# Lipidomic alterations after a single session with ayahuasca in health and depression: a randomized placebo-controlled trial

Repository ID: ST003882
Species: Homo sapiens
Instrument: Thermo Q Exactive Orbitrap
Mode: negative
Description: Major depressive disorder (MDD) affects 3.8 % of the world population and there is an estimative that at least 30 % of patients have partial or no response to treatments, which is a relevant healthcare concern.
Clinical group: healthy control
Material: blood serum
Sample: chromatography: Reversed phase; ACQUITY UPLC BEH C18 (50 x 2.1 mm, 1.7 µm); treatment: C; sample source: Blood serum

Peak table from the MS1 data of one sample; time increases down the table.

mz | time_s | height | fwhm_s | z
661.615 | 626 | 2.8e5 | 8 | -
243.124 | 626 | 2.8e5 | 24 | -
766.343 | 626 | 2.2e5 | 13 | -
968.824 | 626 | 4.6e5 | 6 | 1
401.218 | 626 | 3.0e5 | 24 | -
469.312 | 626 | 2.5e5 | 32 | -
476.985 | 627 | 4.9e5 | 28 | -
474.854 | 627 | 4.3e5 | 26 | -
744.297 | 627 | 4.0e5 | 16 | -
695.631 | 627 | 2.6e5 | 3 | -
534.821 | 627 | 2.0e5 | 19 | -
402.000 | 627 | 1.9e5 | 7 | -
483.264 | 628 | 4.9e5 | 30 | -
659.372 | 628 | 4.5e5 | 13 | -
676.293 | 628 | 4.1e5 | 22 | -
765.342 | 628 | 4.0e5 | 14 | -
689.557 | 628 | 3.8e5 | 8 | -
769.317 | 628 | 3.5e5 | 14 | 1
673.505 | 628 | 2.8e5 | 5 | -
459.328 | 628 | 2.7e5 | 24 | -
259.119 | 628 | 2.2e5 | 9 | -
316.925 | 628 | 2.0e5 | 16 | -
661.348 | 629 | 4.6e5 | 9 | -
674.350 | 629 | 4.3e5 | 26 | -
592.576 | 629 | 4.0e5 | 14 | -
445.258 | 629 | 3.8e5 | 26 | -
314.916 | 629 | 3.5e5 | 34 | -
423.421 | 629 | 3.3e5 | 25 | -
369.301 | 629 | 2.7e5 | 18 | -
603.325 | 629 | 1.9e5 | 6 | -
475.255 | 629 | 1.9e5 | 6 | -
445.243 | 629 | 1.9e5 | 10 | -
545.284 | 629 | 1.7e5 | 7 | -
465.342 | 629 | 4.8e5 | 4 | -
478.934 | 629 | 3.9e5 | 44 | -
407.283 | 629 | 3.7e5 | 11 | -
334.993 | 629 | 3.6e5 | 11 | -
491.246 | 629 | 3.3e5 | 25 | -
472.917 | 629 | 2.9e5 | 19 | -
228.045 | 629 | 2.9e5 | 5 | -
